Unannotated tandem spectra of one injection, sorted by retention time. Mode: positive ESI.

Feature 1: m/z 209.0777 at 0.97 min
91.0548/5.2; 116.0504/8.6; 120.0807/4.5; 128.0491/25.6; 134.0596/7.9;
144.0443/65.9; 145.0496/10.4; 146.0608/31.9; 147.0659/5.6; 148.0388/23.1;
162.0547/100.0; 163.0600/8.9

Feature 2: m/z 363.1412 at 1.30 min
86.0356/15.8; 141.0636/4.4; 176.0696/5.9; 205.0948/7.6; 219.0784/4.0;
232.1076/9.8; 260.1039/52.5; 261.1084/5.9; 276.0999/4.1; 278.1138/46.2;
279.1158/4.7; 304.0923/100.0; 305.0985/8.6

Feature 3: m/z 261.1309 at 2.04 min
107.0506/11.3; 115.0526/11.2; 120.0818/11.5; 123.0801/12.1; 142.0641/23.0;
145.0802/8.5; 170.0596/100.0; 171.0637/11.4; 188.0700/36.7; 197.0398/5.3;
261.1303/40.9

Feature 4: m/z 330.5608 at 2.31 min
144.0442/7.5; 162.0549/100.0; 163.0582/9.4; 174.0229/5.3; 202.0172/12.6;
208.0603/6.7; 220.0281/8.4; 224.0223/4.5; 238.0383/6.6; 246.0078/19.1;
256.0491/5.3; 264.0179/21.8; 282.0286/23.0

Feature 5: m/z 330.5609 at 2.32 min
84.0808/4.6; 144.0444/7.7; 162.0549/100.0; 163.0582/10.2; 174.0236/5.4;
192.0333/4.2; 202.0174/15.8; 206.0120/5.0; 208.0607/6.2; 210.0439/4.0;
220.0286/10.7; 238.0386/8.2; 246.0068/16.7; 256.0491/5.0; 264.0178/20.8;
268.1918/5.3; 282.0288/21.4

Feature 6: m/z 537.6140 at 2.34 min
162.0549/100.0; 163.0581/10.9; 190.0499/33.1; 208.0601/52.0; 209.0632/8.4;
246.0073/24.5; 264.0185/28.3; 282.0287/33.4; 453.0613/74.7; 454.0637/20.4;
455.0669/4.2; 471.0714/18.8; 472.0722/4.1

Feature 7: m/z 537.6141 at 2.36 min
162.0549/100.0; 163.0579/11.4; 190.0496/34.4; 208.0606/43.0; 209.0633/4.7;
246.0075/21.5; 264.0179/25.3; 282.0287/28.6; 283.0345/4.1; 300.0376/4.3;
453.0607/67.6; 454.0638/16.9; 471.0709/14.7; 472.0766/5.1

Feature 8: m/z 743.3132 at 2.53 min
104.0713/5.6; 126.0550/34.2; 129.0577/4.9; 132.1029/5.6; 138.0541/45.8;
139.0547/5.2; 144.0647/9.2; 156.0684/5.6; 156.1012/19.8; 157.1028/5.2;
168.0654/28.8; 174.1116/37.0; 175.1147/5.0; 181.0609/90.7; 182.0434/4.6;
182.0641/8.6; 186.0753/27.4; 199.0717/8.9; 200.0564/45.3; 201.0614/6.5;
204.0873/70.3; 205.0889/8.0; 217.0809/67.0; 218.0896/6.0; 243.0978/7.2;
303.1197/100.0; 304.1212/21.3; 320.1689/12.0; 350.1460/23.0; 420.1564/10.8;
445.1818/7.8; 466.2262/6.0; 476.2163/6.8; 519.2245/7.1; 622.2795/11.4;
623.2779/5.5

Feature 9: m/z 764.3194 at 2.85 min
84.0470/5.5; 104.0708/6.8; 126.0550/44.7; 138.0544/38.7; 139.0561/5.7;
144.0658/10.9; 156.1018/30.2; 168.0661/28.1; 174.1122/34.0; 175.1179/5.1;
181.0612/96.9; 182.0598/7.4; 186.0754/26.0; 199.0712/26.2; 200.0555/60.4;
204.0865/61.6; 205.0938/7.1; 243.0974/5.3; 259.0918/100.0; 260.0924/10.3;
303.1194/97.5; 304.1206/24.4; 320.1695/21.2; 350.1453/14.1; 373.1641/12.9;
403.1733/6.5; 403.2075/4.6; 462.1685/18.6; 466.2322/6.2; 476.2174/4.8;
477.2293/4.5; 519.2171/11.8; 622.2833/12.2; 623.2806/5.7; 640.2911/5.4;
762.3480/5.0

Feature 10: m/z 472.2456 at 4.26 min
168.0652/7.4; 180.1020/100.0; 181.1058/13.9; 303.1707/12.7; 333.1747/9.0;
347.1613/18.3; 348.1640/5.2; 351.1848/15.2; 369.1970/9.7; 433.1598/6.2

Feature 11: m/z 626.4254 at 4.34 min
180.1022/4.8; 185.1285/4.5; 216.1343/6.6; 227.1762/6.7; 298.2143/9.0;
327.1700/6.2; 400.2576/4.4; 466.2341/26.0; 467.2410/16.9; 468.2451/8.8;
541.0102/10.5; 591.3197/7.8; 592.3209/5.7; 623.0325/100.0; 624.0349/27.5;
626.4249/26.3

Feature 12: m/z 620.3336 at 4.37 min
107.0503/4.2; 206.1181/67.4; 207.1203/7.7; 250.1083/24.0; 250.1451/5.4;
277.1921/51.5; 278.1960/11.4; 289.9434/5.5; 331.9554/11.6; 351.9601/8.7;
363.1920/12.6; 373.1768/6.3; 391.1891/7.0; 393.9725/21.0; 413.9776/12.7;
415.9750/12.6; 442.2721/4.3; 454.2705/54.1; 455.2717/20.1; 455.9874/15.8;
457.9861/5.5; 464.2199/4.7; 465.2221/4.4; 466.2351/27.7; 467.2425/12.3;
468.2524/8.6; 472.2815/40.7; 473.2852/13.7; 475.9939/21.7; 477.9903/36.7;
478.9929/5.0; 540.0068/100.0; 541.0117/11.6; 558.0175/31.1; 591.3193/7.6;
620.3351/13.6

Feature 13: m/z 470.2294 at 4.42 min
261.1233/10.3; 345.1454/100.0; 346.1486/19.3

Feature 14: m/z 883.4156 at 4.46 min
137.0570/7.1; 177.0544/9.3; 250.1451/8.2; 263.1396/6.5; 267.1707/6.9;
291.0638/5.1; 298.1097/9.9; 315.1342/26.0; 316.1329/4.2; 323.0923/72.3;
324.0980/13.4; 345.1493/5.0; 420.1433/8.2; 422.1610/17.0; 437.1707/16.1;
438.1736/5.6; 439.1882/64.5; 440.1906/19.6; 470.2281/5.8; 493.1967/12.1;
494.1989/5.4; 589.2558/17.4; 590.2594/6.7; 615.2363/15.9; 616.2468/6.8;
617.2500/100.0; 618.2514/35.1; 619.2513/7.5; 883.4174/8.3

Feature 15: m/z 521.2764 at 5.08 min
383.1486/9.2; 447.2938/66.4; 448.2964/16.2; 449.2999/4.3; 518.3504/5.6;
519.3147/100.0

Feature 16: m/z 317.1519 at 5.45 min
121.0881/7.1; 124.0759/10.2; 138.0943/9.4; 180.1018/100.0; 181.1062/11.6;
204.0337/25.9; 205.0380/5.5; 206.0478/14.9; 222.0433/19.7; 224.0571/8.0;
240.0547/16.2; 242.0699/8.3; 258.0643/7.5

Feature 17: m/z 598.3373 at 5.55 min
146.0597/5.1; 162.0547/100.0; 163.0581/10.6; 190.0496/47.8; 191.0526/5.8;
208.0604/62.1; 209.0635/7.9; 355.2624/5.5

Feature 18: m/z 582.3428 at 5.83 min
127.0868/5.0; 146.0600/100.0; 147.0637/9.5; 155.0819/7.2; 162.0554/8.7;
174.0540/56.7; 175.0563/5.3; 192.0653/60.6; 193.0697/6.5; 208.0596/4.3;
355.2638/5.9

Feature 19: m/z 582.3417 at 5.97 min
146.0595/100.0; 147.0630/10.5; 162.0550/16.7; 174.0544/55.4; 175.0577/6.8;
190.0488/5.7; 192.0650/54.9; 193.0683/7.7; 208.0607/7.7; 355.2628/6.3

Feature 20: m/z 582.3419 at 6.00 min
123.0418/24.2; 123.0801/13.2; 133.1004/9.1; 135.0798/9.3; 138.0605/12.3;
146.0598/100.0; 149.0946/7.8; 149.1318/10.7; 162.0553/60.4; 163.0560/14.5;
174.0552/48.2; 181.0840/9.5; 189.1675/7.6; 190.0517/19.1; 192.0661/53.4;
193.0806/10.3; 195.1043/10.1; 205.0851/9.7; 208.0595/27.4; 209.0780/17.2;
237.1102/8.7; 240.0985/8.7; 267.1192/17.0; 271.1141/8.5; 279.1204/12.0;
283.1175/11.6; 295.1526/12.5; 325.1652/8.4; 335.2178/33.3; 352.1841/8.3;
355.2650/12.5; 357.2748/12.7; 369.1936/7.7; 409.2298/8.5; 579.3505/16.7;
580.3183/8.1

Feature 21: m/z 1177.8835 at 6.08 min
339.2680/8.9; 357.2788/100.0; 358.2819/37.1; 359.2849/4.6; 375.2888/25.2;
376.2924/6.6; 785.5908/19.2; 786.5948/10.4

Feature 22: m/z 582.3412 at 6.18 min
146.0596/100.0; 147.0631/10.1; 174.0545/65.2; 175.0577/7.8; 192.0650/90.7;
193.0682/10.5; 245.1529/4.2; 355.2627/64.7; 356.2657/17.6

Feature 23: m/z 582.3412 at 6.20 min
146.0597/100.0; 147.0626/10.4; 174.0544/61.2; 175.0576/6.7; 192.0649/76.5;
193.0683/10.0; 245.1527/4.9; 355.2624/64.1; 356.2655/18.2

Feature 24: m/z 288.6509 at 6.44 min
86.0986/6.5; 97.0638/8.0; 105.0702/7.3; 109.1009/11.4; 119.0875/9.8;
121.0994/7.0; 124.9998/16.0; 133.1006/9.1; 137.0624/5.5; 145.0660/6.9;
146.9741/6.3; 152.0186/6.6; 154.9411/6.0; 178.9194/5.9; 180.9107/5.7;
184.0738/22.2; 196.9296/13.0; 206.9221/9.1; 213.1517/5.7; 214.9413/15.2;
218.0591/6.9; 223.9947/11.4; 233.0804/100.0; 234.0842/11.0; 237.9899/14.0;
238.9902/6.7; 240.0989/7.5; 252.9525/6.7; 256.0031/26.4; 257.0103/6.2

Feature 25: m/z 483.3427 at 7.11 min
95.0836/5.3; 97.0633/5.8; 109.0622/4.8; 109.0987/5.7; 121.1002/4.1;
123.0409/15.3; 149.0941/4.4; 151.1124/4.2; 161.1340/4.3; 181.0847/4.4;
207.0998/7.9; 209.0807/7.0; 221.1126/4.5; 237.1074/6.0; 310.3112/12.4;
317.2397/4.4; 341.3041/100.0; 342.3091/18.4; 481.3261/14.3; 483.3427/65.4

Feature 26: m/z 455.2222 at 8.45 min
121.0612/21.7; 123.0420/100.0; 123.0806/21.2; 123.1165/15.6; 135.1161/12.2;
137.0565/44.2; 163.0718/19.1; 165.0504/18.9; 177.0876/28.1; 179.0683/17.6;
179.1039/14.9; 181.0829/29.3; 183.0624/15.8; 193.0794/23.2; 195.0946/13.3;
197.0768/25.5; 207.1001/17.2; 209.0770/63.3; 223.0915/27.4; 235.1307/19.1;
237.1113/36.1; 249.1094/19.6; 251.0872/16.0; 251.1243/27.1; 253.1011/17.6;
255.1187/23.6; 265.1048/13.0; 267.1195/22.9; 281.0994/11.8; 293.1343/15.4;
295.1541/12.4; 309.1310/15.6; 325.1598/15.6; 453.2196/15.8; 453.2446/20.2;
455.2263/22.3

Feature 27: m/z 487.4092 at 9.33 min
97.0638/2.6; 109.1005/2.2; 121.0646/2.5; 123.0400/9.5; 123.0796/3.9;
125.0197/1.3; 125.0567/1.5; 137.0556/1.7; 138.0625/1.6; 139.0750/1.5;
165.0522/2.4; 179.0680/1.4; 181.0821/5.0; 182.0852/1.3; 191.0650/1.9;
191.1028/1.4; 193.0841/2.3; 195.0984/3.0; 197.0761/5.7; 207.0993/2.6;
209.0761/7.5; 221.1159/1.4; 223.0931/2.8; 235.1310/1.7; 237.1091/2.5;
237.1462/1.8; 239.0871/1.6; 239.1197/1.3; 255.1191/3.6; 283.1092/1.3;
295.1496/1.9; 313.1546/1.7; 357.1461/2.4; 485.2324/1.9; 485.3926/12.0;
487.4091/100.0

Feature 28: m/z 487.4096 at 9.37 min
97.0645/4.4; 107.0841/3.3; 121.0621/4.5; 121.1002/4.9; 123.0397/13.5;
123.0827/5.0; 123.1165/5.0; 137.0569/10.0; 153.0509/3.6; 169.0836/5.7;
179.0656/4.7; 179.1016/3.3; 181.0807/7.7; 191.0671/3.6; 193.0820/5.0;
195.1008/6.9; 197.0757/5.0; 207.1015/3.1; 209.0761/12.5; 210.0824/3.4;
221.1130/4.5; 223.0891/5.8; 239.0851/2.7; 255.1202/5.6; 267.1131/3.9;
269.1363/4.0; 271.1096/4.7; 279.1575/4.4; 281.1291/2.9; 283.1080/4.9;
357.1503/3.3; 484.4649/3.4; 485.1997/3.3; 485.2721/3.8; 485.3894/13.2;
487.4081/100.0

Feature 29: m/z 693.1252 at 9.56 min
89.0598/6.5; 97.0642/4.0; 115.0749/2.7; 123.0411/7.3; 133.0843/5.5;
137.0565/6.4; 139.0733/3.7; 165.0520/3.1; 175.1298/4.0; 181.0811/5.3;
193.0810/2.9; 195.0995/2.9; 197.0760/5.0; 209.0775/4.6; 211.0910/4.7;
221.1138/3.1; 237.1073/4.7; 253.1049/2.6; 255.1187/8.0; 267.1186/3.2;
271.1137/3.8; 279.1187/2.8; 293.1351/3.1; 295.1487/4.6; 323.1430/3.4;
325.1603/3.4; 329.1561/12.1; 349.1961/3.0; 385.1841/4.3; 387.1963/3.8;
389.2386/4.0; 395.2436/2.6; 403.2004/2.8; 691.3681/3.0; 691.5110/2.8;
693.1213/100.0

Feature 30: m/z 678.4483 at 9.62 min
109.1016/4.6; 113.0590/6.0; 123.0410/21.1; 133.0844/4.5; 137.0559/11.5;
153.0523/4.3; 165.0501/5.6; 179.0644/5.0; 181.0825/13.9; 193.1270/4.0;
195.0973/6.0; 197.0784/9.4; 207.0961/4.7; 209.0759/10.9; 211.0924/4.6;
217.1039/4.1; 221.1118/5.5; 237.1067/9.9; 253.1014/4.1; 255.1171/8.2;
271.1129/6.0; 283.1111/4.2; 285.1270/4.7; 311.1472/4.5; 313.1611/6.7;
323.1427/4.5; 325.1605/4.0; 329.1525/9.9; 369.1855/6.5; 377.1938/4.2;
433.2737/4.6; 505.3289/4.6; 675.4750/4.4; 675.5237/7.6; 676.5082/4.1;
678.4460/100.0

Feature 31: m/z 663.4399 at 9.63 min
99.0811/2.6; 121.0988/3.2; 123.0409/16.9; 123.0797/5.0; 137.0561/11.3;
138.0642/3.2; 165.0505/3.7; 175.1310/5.7; 177.1110/3.9; 179.1051/3.3;
181.0820/6.4; 193.0806/3.1; 195.0992/7.2; 197.0779/10.8; 209.0759/5.2;
223.0928/3.0; 237.1079/6.1; 253.1038/3.4; 255.1165/8.6; 293.1321/3.2;
305.1682/2.6; 307.1500/3.6; 311.1443/2.8; 329.1541/10.4; 341.1571/6.5;
357.1484/4.2; 403.1954/3.5; 495.2677/3.4; 551.3257/3.1; 601.4853/2.9;
607.3907/2.7; 660.5114/4.9; 661.3431/3.5; 661.4473/5.0; 661.5177/7.9;
663.4364/100.0

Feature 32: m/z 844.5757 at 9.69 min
87.0451/1.2; 89.0593/1.9; 103.0753/1.0; 117.0891/1.0; 123.0409/2.1;
133.0845/2.0; 137.0553/2.0; 147.1006/1.3; 157.1008/1.0; 177.1121/1.4;
181.0834/0.9; 186.1229/1.6; 191.1268/1.2; 195.0990/2.3; 197.0795/1.5;
211.0921/1.3; 221.1120/1.1; 223.0918/0.9; 255.1172/1.5; 295.1499/1.2;
329.1561/1.3; 331.2048/1.0; 389.2451/1.3; 403.1917/1.1; 443.2174/1.0;
447.2926/1.5; 475.2848/0.9; 505.3323/1.7; 563.3712/1.3; 621.4090/2.4;
679.4575/1.3; 737.4951/0.9; 790.5213/1.1; 795.5413/1.0; 842.5242/1.0;
844.5743/100.0

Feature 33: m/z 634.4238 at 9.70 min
97.0644/5.8; 123.0400/17.3; 123.0793/7.2; 137.0567/8.3; 137.0935/4.4;
177.0883/4.6; 179.1024/5.2; 181.0817/5.3; 183.0632/4.4; 193.0824/10.0;
195.0973/6.5; 197.0773/6.9; 209.0766/11.5; 211.0926/5.2; 223.0926/4.6;
237.1113/4.6; 251.1211/5.7; 253.1008/5.7; 255.1186/9.2; 269.1333/5.5;
283.1114/4.4; 295.1492/6.3; 311.1415/8.1; 313.1559/4.9; 329.1542/22.8;
330.1556/4.6; 335.1758/4.5; 341.1553/5.7; 345.1498/5.9; 447.2926/5.2;
631.3165/4.7; 631.4023/7.8; 631.4911/8.6; 631.9025/5.4; 632.5131/6.4;
634.4174/100.0

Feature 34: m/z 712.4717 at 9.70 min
89.0590/3.1; 103.0736/3.3; 117.0893/2.9; 123.0409/9.4; 133.0843/8.8;
137.0566/8.1; 175.1323/3.5; 177.1124/4.9; 179.0648/3.1; 181.0826/7.3;
193.0814/4.7; 195.0974/4.4; 197.0776/8.4; 209.0764/4.7; 211.0928/4.6;
223.0921/2.9; 235.1300/3.5; 237.1093/3.3; 251.1223/4.4; 255.1159/6.3;
267.1182/3.0; 271.1125/4.7; 283.1123/3.2; 295.1456/3.1; 309.1650/2.5;
313.1598/2.7; 323.1440/3.7; 325.1624/3.4; 329.1530/7.2; 369.1820/2.7;
385.1790/2.5; 397.1808/2.9; 403.1909/3.4; 409.1793/2.7; 709.4642/2.5;
712.4674/100.0

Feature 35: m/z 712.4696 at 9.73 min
89.0595/3.1; 123.0404/9.5; 133.0864/3.4; 137.0567/3.5; 147.0998/2.6;
177.1122/2.6; 179.1039/2.9; 181.0808/6.9; 183.0620/3.8; 193.0807/3.9;
195.0950/3.3; 197.0772/9.2; 209.0785/5.0; 209.1120/2.3; 211.0928/4.3;
223.0909/2.8; 237.1097/6.9; 251.1215/4.5; 253.1032/3.8; 253.1356/2.2;
255.1197/4.8; 267.1153/2.2; 295.1516/2.9; 307.1523/2.2; 311.1476/3.1;
323.1416/3.2; 325.1241/2.9; 329.1549/5.6; 335.1776/3.0; 341.1570/2.5;
353.1583/2.3; 367.2048/3.2; 387.1982/3.1; 397.1819/2.2; 403.1855/2.3;
712.4673/100.0

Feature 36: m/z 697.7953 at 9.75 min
89.0589/2.7; 117.0934/2.2; 121.0609/3.3; 123.0407/5.9; 123.0810/3.3;
137.0559/5.8; 165.0513/2.9; 175.1309/3.1; 179.0663/3.8; 181.0846/3.7;
183.0614/2.7; 193.0815/3.7; 195.0976/3.8; 197.0785/6.4; 209.0783/3.3;
211.0927/4.7; 221.1142/4.0; 223.0929/3.3; 235.0939/2.3; 235.1296/3.1;
237.1081/6.1; 253.1005/3.0; 255.1179/3.8; 267.1210/3.0; 293.1407/2.3;
295.1519/2.9; 325.1601/3.1; 329.1538/5.8; 341.1562/3.8; 367.1694/3.0;
369.1839/3.3; 381.1841/3.3; 385.1801/3.4; 399.1974/2.7; 695.3331/2.8;
697.7932/100.0

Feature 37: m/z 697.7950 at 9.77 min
89.0596/4.0; 117.0908/3.9; 123.0397/10.5; 137.0559/5.8; 163.0710/2.9;
177.0864/4.0; 179.0659/3.2; 179.1041/3.7; 181.0827/5.5; 193.0821/3.5;
195.0966/2.7; 197.0774/5.8; 209.0779/4.8; 211.0939/3.2; 221.1148/3.2;
223.0906/4.6; 237.1106/5.1; 251.1219/3.1; 253.1015/2.8; 255.1196/4.6;
267.1194/3.8; 271.1156/3.2; 295.1448/2.9; 325.1624/2.8; 329.1550/5.3;
339.1427/2.6; 341.1470/3.8; 345.1482/2.7; 351.1738/3.4; 353.1545/3.2;
385.1829/3.6; 389.2477/2.8; 397.1807/3.4; 695.3344/2.9; 695.4279/3.3;
697.7938/100.0

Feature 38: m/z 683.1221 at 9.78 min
89.0585/2.9; 117.0887/4.2; 123.0411/8.9; 125.0209/3.2; 137.0562/7.7;
175.1322/3.1; 181.0817/6.9; 183.0613/3.6; 191.0669/3.2; 193.0841/6.4;
195.0965/5.8; 197.0764/7.7; 207.0976/3.3; 209.0771/6.1; 211.0931/6.2;
223.0912/3.6; 235.1293/3.1; 237.1088/5.1; 251.1251/4.3; 253.1051/4.6;
255.1204/8.3; 267.1191/4.1; 281.1370/2.9; 293.1302/3.4; 295.1509/4.0;
307.1514/3.0; 311.1451/3.7; 329.1582/6.2; 341.1500/3.2; 369.1873/3.9;
381.1889/4.7; 385.1846/3.2; 421.2307/3.2; 681.3282/2.9; 681.4247/4.2;
683.1183/100.0

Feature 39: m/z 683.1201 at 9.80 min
87.0436/2.7; 117.0901/4.1; 123.0397/10.5; 123.0811/3.8; 137.0568/6.1;
165.0866/2.3; 175.1303/3.0; 179.1045/2.4; 181.0803/4.1; 193.0806/3.9;
195.0964/4.1; 197.0759/4.5; 209.0752/4.6; 211.0918/4.1; 235.1285/3.2;
237.1088/7.4; 239.0881/2.7; 253.1042/3.9; 255.1192/5.4; 267.1181/2.6;
271.1157/3.7; 283.1111/4.0; 285.1310/2.4; 295.1490/3.2; 323.1451/3.5;
329.1541/5.7; 335.1805/2.3; 341.1578/5.2; 345.1544/2.3; 369.1820/3.1;
381.1841/3.7; 385.1808/3.0; 403.7453/2.5; 447.2837/2.5; 681.3256/3.1;
683.1166/100.0

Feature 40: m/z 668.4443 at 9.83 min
97.0636/2.8; 123.0407/12.8; 123.0790/3.8; 137.0545/5.9; 163.0712/2.8;
181.0809/6.5; 193.0813/2.8; 195.0971/4.2; 197.0762/7.9; 209.0769/4.9;
211.0958/3.3; 223.0941/3.3; 235.1268/2.6; 237.1066/4.4; 251.1211/3.4;
253.1038/2.9; 255.1195/6.5; 267.1173/3.0; 283.1140/2.6; 307.1512/2.6;
309.1629/3.8; 311.1449/4.8; 313.1585/3.4; 325.1598/3.6; 329.1544/3.0;
337.1596/2.5; 341.1519/3.4; 353.1532/3.1; 363.1850/2.5; 367.1729/3.6;
369.1884/2.7; 381.1869/2.9; 389.2527/2.5; 665.3316/3.4; 665.4454/2.7;
668.4399/100.0

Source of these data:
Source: Mus musculus
Instrument: maXis
Study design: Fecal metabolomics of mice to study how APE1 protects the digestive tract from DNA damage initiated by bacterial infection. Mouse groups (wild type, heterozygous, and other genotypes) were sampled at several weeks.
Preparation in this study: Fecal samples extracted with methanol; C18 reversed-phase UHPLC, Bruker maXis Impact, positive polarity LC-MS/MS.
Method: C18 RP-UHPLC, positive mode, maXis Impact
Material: feces
Extract: methanol
Data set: SEED Mouse Fecal
Accession: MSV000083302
